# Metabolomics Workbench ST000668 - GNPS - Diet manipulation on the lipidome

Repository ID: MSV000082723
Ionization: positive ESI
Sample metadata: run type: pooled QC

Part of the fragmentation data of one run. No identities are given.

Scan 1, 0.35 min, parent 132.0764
<mass>90.0505 86.0922 72.0908 58.0636 58.0497</mass>
<abundance>86 100 8 14 4</abundance>

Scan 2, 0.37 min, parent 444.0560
<mass>340.0368 331.0493 330.9645 280.0964 279.8933 182.0653 176.0656 176.0062 162.1121 114.8944</mass>
<abundance>12 15 8 17 8 11 17 12 100 8</abundance>

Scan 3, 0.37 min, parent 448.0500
<mass>443.9166 383.9625 308.0242 299.1374 278.8916 272.7955 198.0935 176.0651 176.0055 162.1114</mass>
<abundance>36 11 10 9 9 17 15 19 16 100</abundance>

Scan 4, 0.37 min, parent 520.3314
<mass>443.9128 411.9538 383.9760 331.0449 278.9041 221.0167 192.0352 176.0661 176.0103 162.1121</mass>
<abundance>41 22 45 13 12 12 15 46 14 100</abundance>

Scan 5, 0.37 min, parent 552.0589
<mass>411.9680 356.0421 294.8747 280.0894 208.0161 192.0429 176.0677 176.0053 162.1113 136.9384</mass>
<abundance>45 35 49 43 41 34 46 48 100 72</abundance>

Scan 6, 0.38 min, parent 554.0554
<mass>520.2309 372.0189 292.8744 284.9738 280.0936 208.0146 192.0419 166.9500 162.1111 136.9389</mass>
<abundance>53 39 61 42 59 47 75 41 100 66</abundance>

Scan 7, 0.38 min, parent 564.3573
<mass>465.9651 411.9698 356.0475 300.9437 294.8765 292.8748 286.8001 218.9409 138.9364 136.9394</mass>
<abundance>41 40 29 45 42 59 31 52 39 100</abundance>

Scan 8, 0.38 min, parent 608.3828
<mass>605.2373 604.9055 522.9073 506.7913 440.9078 300.9444 294.8728 292.8745 276.9001 218.9420</mass>
<abundance>100 91 53 56 68 57 50 87 95 55</abundance>

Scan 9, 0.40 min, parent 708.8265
<mass>708.8242 610.8492 596.8746 512.8714 498.8969 414.8958 332.8935 318.9182 316.9194 234.9166</mass>
<abundance>44 93 53 85 40 56 79 46 100 79</abundance>

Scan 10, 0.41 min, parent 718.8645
<mass>708.8271 694.8501 610.8489 596.8746 512.8738 414.8967 332.8941 316.9195 234.9170 218.9424</mass>
<abundance>43 29 97 41 83 55 79 100 84 38</abundance>

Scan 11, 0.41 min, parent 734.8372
<mass>734.8362 708.8264 610.8500 554.8584 512.8726 456.8803 332.8921 316.9202 292.8756 234.9164</mass>
<abundance>80 56 91 58 83 49 66 100 98 63</abundance>

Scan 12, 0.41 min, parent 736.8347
<mass>736.8422 734.8353 610.8536 554.8588 512.8726 456.8796 332.8940 316.9190 292.8751 234.9169</mass>
<abundance>75 82 69 60 55 47 46 86 100 42</abundance>

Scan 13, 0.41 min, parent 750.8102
<mass>750.8104 736.8331 734.8364 570.8285 554.8564 472.8529 332.8938 316.9200 294.8739 292.8746</mass>
<abundance>48 28 37 42 52 49 31 60 30 100</abundance>

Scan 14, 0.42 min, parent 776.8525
<mass>776.8550 750.8083 678.8800 596.8716 580.9013 554.8575 498.8999 318.9190 316.9202 292.8755</mass>
<abundance>100 41 34 71 33 30 41 39 76 60</abundance>

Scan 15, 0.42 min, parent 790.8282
<mass>790.8314 776.8530 610.8493 594.8759 512.8732 496.8998 414.8972 332.8936 316.9205 234.9163</mass>
<abundance>83 50 62 73 58 63 40 43 100 38</abundance>

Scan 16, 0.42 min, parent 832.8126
<mass>790.8282 776.8593 610.8491 594.8765 512.8729 496.8994 414.8973 332.8943 316.9194 234.9171</mass>
<abundance>73 33 69 69 55 60 43 52 100 46</abundance>

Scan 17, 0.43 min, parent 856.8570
<mass>856.8560 840.8825 660.9039 594.8745 578.9008 562.9293 496.8988 480.9264 316.9195 300.9452</mass>
<abundance>100 66 56 52 89 53 63 79 99 53</abundance>

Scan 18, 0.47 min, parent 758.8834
<mass>562.9268 514.8771 496.8952 480.9259 425.1327 332.8951 316.9201 300.9470 234.9150 218.9409</mass>
<abundance>40 38 42 70 100 58 99 85 58 55</abundance>

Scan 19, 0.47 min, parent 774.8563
<mass>496.8947 480.9240 425.1366 414.8997 398.9211 332.8917 316.9199 300.9451 234.9160 218.9422</mass>
<abundance>57 86 100 78 68 59 93 95 84 74</abundance>

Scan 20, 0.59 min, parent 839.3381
<mass>839.3395 502.3162 473.2640 453.1669 425.1360</mass>
<abundance>12 7 2 100 23</abundance>

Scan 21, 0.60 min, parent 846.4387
<mass>846.4391 453.1667 432.2368 425.1363 415.2102 397.2004 295.1173 281.1383 135.0805 119.0859</mass>
<abundance>41 6 61 2 100 3 2 10 4 12</abundance>

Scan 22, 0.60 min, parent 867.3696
<mass>867.3654 455.0556 454.8794 454.7178 454.5538 454.4086 454.3780 454.2435 454.0569 453.1651</mass>
<abundance>39 10 17 35 28 10 12 8 13 100</abundance>

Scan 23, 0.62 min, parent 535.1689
<mass>535.1640 516.3279 454.1700 453.1655 452.7365 437.1888 417.2162</mass>
<abundance>4 11 100 42 1 1 5</abundance>

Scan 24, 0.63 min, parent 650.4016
<mass>650.4014 616.4594 599.4307 558.4206 541.3935 454.1694 453.1651 415.2088 219.1733 175.1328</mass>
<abundance>90 91 19 55 22 64 100 16 92 10</abundance>

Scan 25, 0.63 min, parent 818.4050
<mass>818.4094 650.4020 616.4600 454.1688 453.1656 432.2362 415.2100 387.1796 219.1736 119.0856</mass>
<abundance>17 40 21 14 19 51 100 20 28 15</abundance>

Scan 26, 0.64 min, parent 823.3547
<mass>818.4097 650.4036 616.4625 453.1683 437.1925 432.2368 415.2108 409.1616 404.2067 387.1799</mass>
<abundance>19 17 11 12 55 46 100 8 10 18</abundance>

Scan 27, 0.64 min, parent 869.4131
<mass>455.1670 454.1700 453.1662 437.1936 415.2103</mass>
<abundance>100 82 63 2 1</abundance>

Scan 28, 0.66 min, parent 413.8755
<mass>410.3298 410.1633 375.2864 357.2770 339.2701 225.1725 203.1793 195.1314 149.1311 147.1170</mass>
<abundance>20 12 4 100 7 3 4 7 4 5</abundance>

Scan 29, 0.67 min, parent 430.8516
<mass>417.2695 417.2171 410.3247 357.2787 297.1324 136.0839 135.0803 133.0639 120.0896 119.0861</mass>
<abundance>5 100 8 36 5 6 13 22 8 18</abundance>

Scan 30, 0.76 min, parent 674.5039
<mass>674.5021 657.4764 614.1786 473.2632 460.2668 415.2109 291.2142 233.1740 175.1320 59.0510</mass>
<abundance>85 13 2 100 12 9 2 4 7 2</abundance>

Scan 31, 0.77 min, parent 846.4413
<mass>846.4409 674.5033 460.2685 432.2375 415.2103 397.1996 295.1173 281.1384 135.0805 119.0860</mass>
<abundance>20 3 1 45 100 2 2 7 3 10</abundance>

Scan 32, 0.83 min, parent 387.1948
<mass>387.1957 370.1873 369.1791 331.1297 314.1234 313.1186 257.0552 175.0147 83.0494 57.0709</mass>
<abundance>65 91 30 30 49 100 30 39 15 14</abundance>

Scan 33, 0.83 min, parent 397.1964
<mass>397.1997 387.1974 370.1822 369.1794 331.1309 314.1208 313.1199 257.0525 175.0146 119.0846</mass>
<abundance>32 37 100 27 53 58 87 21 33 94</abundance>

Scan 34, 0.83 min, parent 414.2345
<mass>414.2376 397.2002 387.1895 370.1863 369.1831 331.1295 314.1224 313.1168 135.0796 119.0854</mass>
<abundance>25 26 16 29 16 16 24 36 18 100</abundance>

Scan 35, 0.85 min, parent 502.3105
<mass>502.3138 485.3841 467.3692 455.2511 455.1677 453.1667 299.2564 119.0843 88.1126 88.0765</mass>
<abundance>35 2 2 4 100 91 2 3 34 2</abundance>

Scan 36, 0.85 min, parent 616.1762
<mass>616.1727 557.1624 502.3127 502.2778 485.3779 467.3780 455.2570 455.1658 453.1654 299.2569</mass>
<abundance>88 14 70 10 5 3 4 100 91 4</abundance>

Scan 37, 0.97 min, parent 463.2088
<mass>463.2095 457.3130 457.2510 457.1734 397.2624 343.2171 343.1300 163.0747 161.1323 59.0626</mass>
<abundance>26 8 100 13 10 12 8 16 12 24</abundance>

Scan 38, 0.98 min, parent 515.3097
<mass>515.3105 463.3383 463.2730 463.2123 457.3506 457.2949 457.2502 457.1658 343.1312 59.0624</mass>
<abundance>100 17 7 38 11 8 63 8 8 50</abundance>

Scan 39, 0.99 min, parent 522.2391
<mass>522.2380 515.3666 515.3097 505.2209 463.2134 457.2460 449.1475 393.0856 337.0223 260.9914</mass>
<abundance>15 6 21 7 4 8 100 34 9 5</abundance>

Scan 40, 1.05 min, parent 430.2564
<mass>430.2555 413.1935 313.1458 251.1269 215.1458 205.0839 191.0709 149.0226 133.0640 119.0857</mass>
<abundance>18 3 9 29 4 10 4 46 100 10</abundance>

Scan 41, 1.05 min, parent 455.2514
<mass>430.2742 430.2538 385.1896 313.1687 313.1474 251.1268 209.0819 149.0213 133.0639 59.0622</mass>
<abundance>5 24 7 5 6 47 15 26 100 46</abundance>

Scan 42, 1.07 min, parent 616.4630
<mass>616.4588 599.4360 557.1586 542.3210 525.1737 524.3095 502.3154 468.3044 459.2762 184.0724</mass>
<abundance>13 2 6 100 1 7 5 13 1 15</abundance>

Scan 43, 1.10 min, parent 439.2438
<mass>422.3246 422.2837 422.2385 405.1635 383.3277 358.1595 349.0969 341.0944 337.2189 327.0763</mass>
<abundance>100 6 16 6 57 5 8 13 8 7</abundance>

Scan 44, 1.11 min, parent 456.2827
<mass>456.2825 439.3458 439.1922 422.3253 383.3280 341.0930 327.0741 156.1385 88.1133 59.0628</mass>
<abundance>60 10 11 100 38 11 9 32 11 31</abundance>

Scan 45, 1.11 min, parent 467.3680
<mass>456.2841 439.1920 422.3201 422.2467 405.1573 383.3281 383.2355 341.0868 327.0796 156.1376</mass>
<abundance>100 19 71 12 12 41 10 10 13 30</abundance>

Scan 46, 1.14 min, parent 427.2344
<mass>414.2435 397.1996 372.3077 274.2739 263.1274 207.1013 149.0233 135.0804 133.0649 59.0626</mass>
<abundance>10 100 16 35 48 17 16 19 11 12</abundance>

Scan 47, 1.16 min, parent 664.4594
<mass>664.4573 647.4382 620.4297 603.4113 518.3216 500.3114 494.3206 476.3076 277.2161 184.0726</mass>
<abundance>29 3 36 8 100 10 70 6 4 5</abundance>

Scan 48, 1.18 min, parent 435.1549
<mass>435.1550 419.1834 398.3219 398.2027 318.3003 264.1304 256.2643 208.1066 207.1000 135.0783</mass>
<abundance>57 80 67 100 39 17 19 21 13 15</abundance>

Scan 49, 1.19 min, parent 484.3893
<mass>467.3777 467.3586 449.3571 435.1547 431.3468 419.1809 398.3233 398.2042 318.2985 88.1172</mass>
<abundance>27 16 16 100 22 96 92 66 32 17</abundance>

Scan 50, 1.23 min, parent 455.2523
<mass>399.3247 399.2518 399.2024 397.1985 263.1273 207.1020 199.1129 135.0813 133.0647 59.0629</mass>
<abundance>16 9 8 100 22 30 8 17 7 57</abundance>

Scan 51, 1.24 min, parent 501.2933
<mass>501.2941 468.3066 450.2969 399.3263 399.2498 397.1985 263.1274 207.1014 184.0727 59.0629</mass>
<abundance>36 100 10 11 8 70 19 12 31 45</abundance>

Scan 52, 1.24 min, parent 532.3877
<mass>532.3901 501.2940 473.2018 468.3065 455.2404 450.2950 399.3318 397.2000 263.1273 184.0737</mass>
<abundance>77 78 18 100 12 12 10 65 13 26</abundance>

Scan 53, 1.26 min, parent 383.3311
<mass>383.3318 309.2539 231.1021 201.0883 133.0633 131.0845 59.0632</mass>
<abundance>65 12 28 14 100 8 3</abundance>

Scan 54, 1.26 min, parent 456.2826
<mass>456.2790 424.3402 383.3243 309.1323 249.1089 231.0965 156.1387 133.0651 60.0660 59.0621</mass>
<abundance>11 100 14 3 5 8 3 7 3 16</abundance>

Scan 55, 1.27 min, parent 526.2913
<mass>526.2895 516.3027 488.2963 482.3203 464.3066 457.2300 424.3392 385.2717 249.1113 184.0718</mass>
<abundance>54 100 19 60 7 43 28 23 22 12</abundance>

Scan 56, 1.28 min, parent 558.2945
<mass>558.2910 526.2886 516.3046 499.2191 488.2968 482.3233 457.2298 424.3370 385.2708 299.2585</mass>
<abundance>100 26 28 18 6 20 13 11 13 6</abundance>

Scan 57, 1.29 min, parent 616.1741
<mass>616.1728 590.3185 566.3151 558.2914 557.1582 531.2439 526.2898 516.3031 507.2441 499.2181</mass>
<abundance>67 100 67 21 6 50 5 5 32 6</abundance>

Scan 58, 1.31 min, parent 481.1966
<mass>481.2017 425.3458 371.1969 366.2943 340.2738 291.1578 249.1113 215.0854 135.0780 133.0647</mass>
<abundance>19 100 21 4 3 10 4 3 2 17</abundance>

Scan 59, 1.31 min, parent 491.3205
<mass>491.3235 481.2065 481.1897 481.1667 446.3405 425.3442 371.1912 184.0722 144.1028 133.0669</mass>
<abundance>42 12 14 4 5 100 13 6 3 6</abundance>

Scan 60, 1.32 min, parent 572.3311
<mass>572.3339 522.3450 504.3364 494.3224 491.3194 476.3117 425.3445 186.0771 185.0765 184.0730</mass>
<abundance>8 100 8 43 1 2 4 6 8 32</abundance>

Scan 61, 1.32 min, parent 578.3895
<mass>578.3883 572.3340 522.3445 520.3380 504.3329 502.3271 494.3226 425.3442 185.0760 184.0730</mass>
<abundance>12 10 76 100 5 4 31 3 3 36</abundance>

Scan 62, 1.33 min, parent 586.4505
<mass>586.4479 582.2935 578.3915 572.3368 523.2198 522.3434 520.3373 502.3256 494.3245 184.0734</mass>
<abundance>17 64 12 9 18 52 100 6 19 14</abundance>

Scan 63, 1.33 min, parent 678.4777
<mass>678.4768 586.4537 582.2941 578.3892 572.3370 523.2150 522.3445 520.3383 494.3248 184.0738</mass>
<abundance>31 24 64 11 8 8 42 100 26 13</abundance>

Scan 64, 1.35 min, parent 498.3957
<mass>498.3981 481.3687 478.3981 478.2910 460.2799 337.2735 327.1994 306.2780 263.2372 133.0861</mass>
<abundance>17 2 2 100 15 83 6 5 2 3</abundance>

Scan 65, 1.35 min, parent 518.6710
<mass>498.3966 481.3681 478.2901 473.2032 460.2774 337.2728 327.2007 306.2799 263.2342 184.0735</mass>
<abundance>23 6 100 3 17 71 14 6 2 5</abundance>

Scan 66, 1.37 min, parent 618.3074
<mass>618.3060 568.3380 558.2848 550.3257 544.3381 509.2559 502.2595 473.1991 337.2050 184.0728</mass>
<abundance>56 100 9 7 17 3 4 2 2 11</abundance>

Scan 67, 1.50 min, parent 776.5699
<mass>776.5704 759.5425 732.5441 715.5164 644.4922 591.3568 547.3306 459.2799 177.1113 133.0858</mass>
<abundance>90 1 100 2 11 10 15 2 4 4</abundance>

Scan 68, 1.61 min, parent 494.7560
<mass>478.3194 477.2270 476.3038 459.3518 346.2744 346.0222 302.0328 262.0315 184.0709 124.9992</mass>
<abundance>20 9 12 9 81 100 19 9 57 11</abundance>

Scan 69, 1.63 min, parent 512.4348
<mass>498.3442 495.3885 480.3309 327.2010 283.1740 185.0762 184.0729 177.1114 133.0855 89.0605</mass>
<abundance>66 19 6 100 4 3 7 11 23 7</abundance>

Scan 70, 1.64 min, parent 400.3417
<mass>400.3426 341.2668 123.1168 119.0896 85.0298 60.0845 57.0371</mass>
<abundance>100 13 1 3 17 8 1</abundance>

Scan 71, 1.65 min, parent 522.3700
<mass>518.3201 504.3402 499.3441 478.3281 459.2464 415.2200 313.2730 184.0729 146.9821 124.9987</mass>
<abundance>100 5 3 1 80 2 9 92 3 2</abundance>

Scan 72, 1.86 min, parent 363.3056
<mass>363.3054 346.0159 339.2387 335.2477 321.2266 303.2157 251.0433 195.1196 133.0859 59.0634</mass>
<abundance>50 63 73 11 100 13 9 77 30 9</abundance>

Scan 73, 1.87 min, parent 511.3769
<mass>509.7292 493.3470 466.2220 363.2779 332.1498 321.2271 236.1511 185.0755 184.0728 124.9997</mass>
<abundance>2 9 1 2 1 2 2 27 100 4</abundance>

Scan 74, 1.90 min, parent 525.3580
<mass>525.3625 510.3542 507.3477 492.3427 480.3434 327.2911 186.0776 185.0760 184.0729 124.9986</mass>
<abundance>18 100 1 7 1 2 2 2 53 2</abundance>

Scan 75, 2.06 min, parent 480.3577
<mass>466.4075 463.1312 449.3595 371.1010 339.2884 299.0610 297.0833 223.0628 184.0723 124.9987</mass>
<abundance>36 37 46 40 52 100 59 86 49 43</abundance>

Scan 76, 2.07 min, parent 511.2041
<mass>511.1974 493.3474 492.3433 455.1345 328.2915 327.2896 185.0761 184.0734 124.9995 104.1077</mass>
<abundance>7 28 9 4 3 3 17 100 5 12</abundance>

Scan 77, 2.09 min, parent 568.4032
<mass>568.4091 532.3365 532.2759 531.3851 510.3549 492.3412 473.2636 327.2892 184.0730 146.9814</mass>
<abundance>3 100 2 2 34 2 67 6 5 2</abundance>

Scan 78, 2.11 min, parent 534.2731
<mass>534.2717 506.3573 506.2412 489.2144 487.3586 433.1529 377.0908 335.1755 321.0275 147.0200</mass>
<abundance>31 4 7 41 6 100 73 5 34 5</abundance>

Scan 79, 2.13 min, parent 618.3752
<mass>618.3759 589.4409 589.3250 553.2523 534.2777 531.2727 489.2207 433.1521 88.1132</mass>
<abundance>75 2 100 10 2 2 1 3 21</abundance>

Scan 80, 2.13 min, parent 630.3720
<mass>630.3762 618.4760 618.3765 618.1822 589.4437 589.3245 553.2549 531.2752 433.1544 119.0845</mass>
<abundance>16 17 100 2 1 55 6 5 2 2</abundance>

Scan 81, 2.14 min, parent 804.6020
<mass>804.6019 630.3773 618.4764 618.3775 591.3563 589.3248 553.2538 531.2742 177.1123 133.0858</mass>
<abundance>100 17 10 55 10 29 3 5 3 4</abundance>

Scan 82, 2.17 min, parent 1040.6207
<mass>1040.6182 577.3326 532.2753 531.2711 510.3545 509.3781 492.3450</mass>
<abundance>17 17 10 5 100 1 2</abundance>

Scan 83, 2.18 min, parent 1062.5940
<mass>1062.6041 1040.6173 577.3331 554.2559 553.2532 532.3359 510.3549 509.3797 492.3416 473.2652</mass>
<abundance>16 22 4 2 2 55 100 2 2 2</abundance>

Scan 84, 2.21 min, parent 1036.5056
<mass>1036.5052 590.3297 548.2988 547.2663 531.2729 506.3595 411.1788 397.1989 307.1159 119.0853</mass>
<abundance>30 55 47 4 100 3 3 5 2 3</abundance>

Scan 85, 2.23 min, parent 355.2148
<mass>355.2196 331.2154 313.2031 56.9670</mass>
<abundance>4 100 96 6</abundance>

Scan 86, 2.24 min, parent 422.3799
<mass>422.3786 399.3062 394.3489 377.3250 377.2636 377.1978 355.2794 333.2467 313.2055 195.1214</mass>
<abundance>3 100 8 15 2 2 8 2 2 14</abundance>

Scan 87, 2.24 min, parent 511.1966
<mass>511.1969 508.3730 493.3457 492.3434 455.1346 399.3087 327.2877 185.0768 184.0728 104.1069</mass>
<abundance>72 35 9 25 23 12 4 8 100 5</abundance>

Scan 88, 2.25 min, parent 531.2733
<mass>531.2718 524.3693 511.3558 511.1949 510.3516 506.3611 184.0731 133.0643 124.9999 119.0858</mass>
<abundance>36 100 5 3 4 6 94 6 3 39</abundance>

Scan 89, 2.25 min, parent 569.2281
<mass>569.2270 531.3704 531.2712 524.3671 511.3567 506.3618 397.2003 184.0727 133.0648 119.0856</mass>
<abundance>63 17 63 100 6 5 5 34 5 7</abundance>

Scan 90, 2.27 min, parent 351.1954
<mass>334.3138 334.3006 152.0990 151.0966 133.0852 89.0634 89.0557</mass>
<abundance>12 12 47 100 2 14 3</abundance>

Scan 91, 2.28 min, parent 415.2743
<mass>373.2595 373.2214 351.3294 334.3074 331.2372 331.2147 313.2043 152.0987 151.0963 119.0836</mass>
<abundance>7 16 13 14 9 39 58 34 100 26</abundance>

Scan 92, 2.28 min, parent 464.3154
<mass>464.3122 435.3704 415.2837 411.3312 373.2604 373.2340 371.2508 331.2157 313.2034 151.0926</mass>
<abundance>36 55 65 35 40 31 40 100 48 31</abundance>

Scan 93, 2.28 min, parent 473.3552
<mass>464.4277 464.3051 415.3181 373.2632 355.2366 331.2177 313.2080 310.3086 292.3006 59.0634</mass>
<abundance>21 71 20 19 31 100 84 32 34 30</abundance>

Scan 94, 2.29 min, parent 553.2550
<mass>553.2544 506.3591 506.2422 489.2140 473.3611 433.1522 377.0905 321.0282 165.0314 147.0205</mass>
<abundance>100 10 9 53 3 34 54 25 3 3</abundance>

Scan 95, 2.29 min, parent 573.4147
<mass>573.4133 553.2546 506.3571 506.2435 489.2152 437.1479 433.1532 419.1808 377.0911 321.0283</mass>
<abundance>2 100 5 5 29 2 14 2 20 8</abundance>

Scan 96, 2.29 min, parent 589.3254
<mass>589.3246 573.4409 553.2544 506.3568 506.2420 489.2132 433.1537 377.0901 321.0281 59.0627</mass>
<abundance>100 3 77 2 4 21 9 16 5 28</abundance>

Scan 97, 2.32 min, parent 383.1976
<mass>383.1968 378.3539 378.2989 378.2671 350.3299 333.2993 301.2112 151.0955 147.1152 119.0858</mass>
<abundance>50 11 5 16 19 20 8 100 8 14</abundance>

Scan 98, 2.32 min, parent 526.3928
<mass>383.3323 383.1975 378.2716 350.3256 333.2989 301.2118 186.0772 185.0752 184.0723 151.0958</mass>
<abundance>39 92 21 15 35 25 34 39 100 79</abundance>

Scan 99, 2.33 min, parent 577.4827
<mass>577.4805 562.3260 548.3581 548.3004 546.3514 532.2747 531.2723 487.2787 397.1982 119.0863</mass>
<abundance>10 25 10 13 33 17 100 12 9 14</abundance>

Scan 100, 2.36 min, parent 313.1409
<mass>313.1444 289.2539 254.2184 197.1523 149.0218 91.0567 65.0423 59.0655</mass>
<abundance>16 21 19 9 100 30 5 16</abundance>
